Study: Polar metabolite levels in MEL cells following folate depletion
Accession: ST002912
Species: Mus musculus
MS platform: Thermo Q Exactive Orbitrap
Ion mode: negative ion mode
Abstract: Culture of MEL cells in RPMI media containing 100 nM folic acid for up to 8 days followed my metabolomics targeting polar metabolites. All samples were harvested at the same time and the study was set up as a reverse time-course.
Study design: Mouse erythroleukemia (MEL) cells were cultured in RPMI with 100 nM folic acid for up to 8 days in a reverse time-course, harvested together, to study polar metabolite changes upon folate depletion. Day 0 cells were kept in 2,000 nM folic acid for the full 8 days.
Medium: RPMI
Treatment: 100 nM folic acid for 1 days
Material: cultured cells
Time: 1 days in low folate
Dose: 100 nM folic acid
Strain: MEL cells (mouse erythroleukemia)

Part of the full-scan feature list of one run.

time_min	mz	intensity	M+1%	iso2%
19.03	164.965	4.3e5	-	-
19.03	653.800	4.1e5	-	-
19.03	334.918	3.8e5	-	-
19.03	100.989	3.6e5	-	-
19.03	356.905	3.6e5	-	-
19.03	134.974	3.6e5	-	-
19.03	522.865	3.3e5	-	-
19.03	813.740	2.9e5	-	-
19.03	256.927	2.6e5	-	-
19.03	439.864	2.3e5	-	-
19.03	211.953	2.3e5	-	-
19.03	399.872	2.3e5	-	-
19.03	697.443	2.3e5	-	-
19.03	185.972	2.2e5	-	-
19.03	246.898	2.1e5	-	-
19.03	923.367	2.1e5	-	-
19.03	919.704	1.9e5	-	-
19.03	558.819	1.9e5	-	-
19.03	412.887	1.1e5	-	-
19.06	188.947	5.4e5	-	-
19.06	99.007	3.6e5	-	-
19.06	768.087	3.2e5	-	-
19.06	419.868	3.1e5	-	-
19.06	904.205	2.7e5	-	-
19.06	311.892	2.3e5	-	-
19.06	644.788	1.9e5	-	-
19.06	387.880	1.6e5	-	-
19.06	720.771	1.5e5	-	-
19.06	400.656	1.3e5	-	-
19.06	91.745	1.2e5	-	-
19.06	409.868	1.1e5	-	-
19.06	417.861	1.1e5	-	-
19.06	73.728	9.1e4	-	-
19.08	873.719	4.2e5	128	-
19.08	760.759	4.1e5	-	-
19.08	449.862	3.5e5	-	-
19.08	386.882	3.5e5	-	-
19.08	79.865	3.4e5	-	-
19.08	190.955	3.3e5	-	-
19.08	944.362	3.3e5	-	-
19.08	931.029	3.2e5	105	-
19.08	79.864	3.0e5	-	-
19.08	73.978	2.7e5	-	-
19.08	244.964	2.2e5	-	-
19.08	397.861	2.0e5	-	-
19.08	779.765	2.0e5	-	-
19.08	812.751	2.0e5	-	-
19.08	103.412	1.9e5	-	-
19.08	82.087	1.9e5	-	-
19.08	70.312	1.7e5	-	-
19.08	352.863	1.7e5	-	-
19.08	93.861	1.5e5	-	-
19.08	556.809	1.4e5	-	-
19.08	715.756	1.2e5	-	-
19.08	97.525	9.9e4	-	-
19.10	898.212	5.2e5	72	-
19.10	732.431	4.8e5	-	-
19.10	895.709	4.7e5	-	-
19.10	931.198	4.6e5	162	-
19.10	91.640	4.5e5	-	-
19.10	388.889	4.3e5	-	-
19.10	306.922	4.0e5	-	-
19.10	91.638	3.8e5	-	-
19.10	951.195	3.4e5	99	-
19.10	909.039	3.4e5	-	-
19.10	706.785	3.2e5	-	-
19.10	383.890	3.1e5	-	-
19.10	697.110	2.9e5	-	-
19.10	600.818	2.6e5	-	-
19.10	187.956	2.5e5	-	-
19.10	588.838	2.4e5	-	-
19.10	103.414	2.4e5	-	-
19.10	70.313	2.3e5	-	-
19.10	655.293	2.3e5	67	-
19.10	202.953	2.2e5	-	-
19.10	73.977	2.2e5	-	-
19.10	123.005	2.0e5	-	-
19.10	189.009	2.0e5	-	-
19.10	293.920	1.8e5	-	-
19.10	472.851	1.7e5	-	-
19.10	85.752	1.7e5	-	-
19.10	87.973	1.6e5	-	-
19.10	82.086	1.5e5	-	-
19.10	253.928	1.4e5	-	-
19.10	188.924	1.4e5	-	-
19.10	887.713	1.4e5	-	-
19.10	100.219	1.3e5	-	-
19.10	93.860	1.2e5	-	-
19.10	83.726	9.4e4	-	-
19.13	661.452	5.3e5	-	-
19.13	754.423	5.0e5	87	-
19.13	838.399	4.7e5	79	-
19.13	719.100	4.5e5	79	-
19.13	817.403	4.4e5	-	-
19.13	984.181	4.1e5	-	-
19.13	966.351	3.4e5	-	-
19.13	344.878	3.1e5	-	-
19.13	707.775	3.0e5	-	-
19.13	505.836	2.9e5	-	-
19.13	620.816	2.8e5	-	-
19.13	567.832	2.8e5	-	-
19.13	726.781	2.3e5	-	-
19.13	76.200	2.3e5	-	-
19.13	420.866	2.0e5	-	-
19.13	852.725	1.9e5	-	-
19.13	186.973	1.9e5	-	-
19.13	349.391	1.9e5	-	-
19.13	87.974	1.5e5	-	-
19.13	271.946	1.4e5	-	-
19.13	753.424	1.3e5	-	-
19.13	99.748	8.1e4	-	-
19.15	683.779	4.5e5	74	-
19.15	294.922	4.2e5	-	-
19.15	860.721	3.2e5	-	-
19.15	156.955	3.2e5	-	-
19.15	354.894	3.0e5	-	-
19.15	188.928	2.7e5	-	-
19.15	366.886	2.5e5	-	-
19.15	538.821	2.4e5	-	-
19.15	966.687	2.2e5	-	-
19.15	76.199	1.8e5	-	-
19.15	84.991	1.3e5	-	-
19.17	648.121	4.7e5	64	-
19.17	400.848	4.4e5	-	-
19.17	165.974	4.2e5	-	-
19.17	673.800	2.7e5	-	-
19.17	303.910	2.6e5	-	-
19.17	205.966	2.5e5	-	-
19.17	979.684	2.5e5	-	-
19.17	315.903	2.3e5	-	-
19.17	362.892	2.0e5	-	-
19.17	555.828	1.3e5	-	-
19.17	271.939	1.2e5	-	-
19.20	400.842	5.2e5	-	-
19.20	480.854	5.1e5	-	-
19.20	845.731	4.8e5	-	-
19.20	979.348	4.7e5	-	-
19.20	334.876	4.6e5	-	-
19.20	489.855	4.4e5	-	-
19.20	759.767	4.0e5	-	-
19.20	294.887	3.9e5	-	-
19.20	270.929	3.3e5	-	-
19.20	527.331	3.0e5	-	-
19.20	183.985	2.9e5	-	-
19.20	803.410	2.9e5	90	-
19.20	957.188	2.3e5	-	-
19.20	296.920	1.6e5	-	-
19.20	720.269	1.6e5	-	-
19.20	228.840	1.6e5	-	-
19.20	399.885	1.5e5	-	-
19.20	85.752	1.5e5	-	-
19.20	82.973	1.4e5	-	-
19.20	294.769	1.1e5	-	-
19.22	102.990	5.4e5	-	-
19.22	860.388	4.7e5	-	-
19.22	732.765	3.3e5	-	-
19.22	590.817	2.8e5	-	-
19.22	438.867	2.5e5	-	-
19.22	452.854	2.4e5	-	-
19.22	286.891	1.9e5	-	-
19.22	507.335	1.5e5	-	-
19.22	780.748	1.3e5	-	-
19.25	454.353	3.5e5	-	-
19.25	188.951	2.8e5	-	-
19.25	122.974	2.5e5	-	-
19.25	601.806	2.3e5	-	-
19.25	146.980	2.1e5	-	-
19.25	402.886	1.3e5	-	-
19.27	182.989	5.1e5	-	-
19.27	378.887	3.7e5	-	-
19.27	168.962	3.0e5	-	-
19.27	291.896	2.3e5	-	-
19.27	359.893	9.2e4	-	-
19.29	122.964	3.9e5	-	-
19.29	100.990	3.6e5	-	-
19.29	315.402	3.3e5	28	-
19.29	718.101	1.3e5	-	-
19.32	122.964	3.7e5	-	-
19.32	333.900	2.7e5	-	-
19.32	262.908	1.5e5	-	-
19.32	261.918	1.4e5	-	-
19.32	232.925	7.2e4	-	-
19.34	123.004	1.7e5	-	-
19.34	142.983	1.6e5	-	-
19.34	100.952	1.1e5	-	-
19.34	189.028	7.4e4	-	-
19.36	101.989	4.8e5	-	-
19.36	122.923	1.5e5	-	-
19.36	123.014	1.1e5	-	-
19.36	122.932	1.0e5	-	-
19.36	100.959	7.9e4	-	-
19.36	544.831	7.7e4	-	-
19.39	332.902	2.0e5	-	-
19.39	328.880	1.3e5	-	-
19.39	336.890	1.1e5	-	-
19.39	434.845	8.9e4	-	-
19.41	372.895	3.0e5	-	-
19.41	296.920	8.0e4	-	-
19.41	154.948	7.0e4	-	-
19.43	746.748	1.8e5	-	-
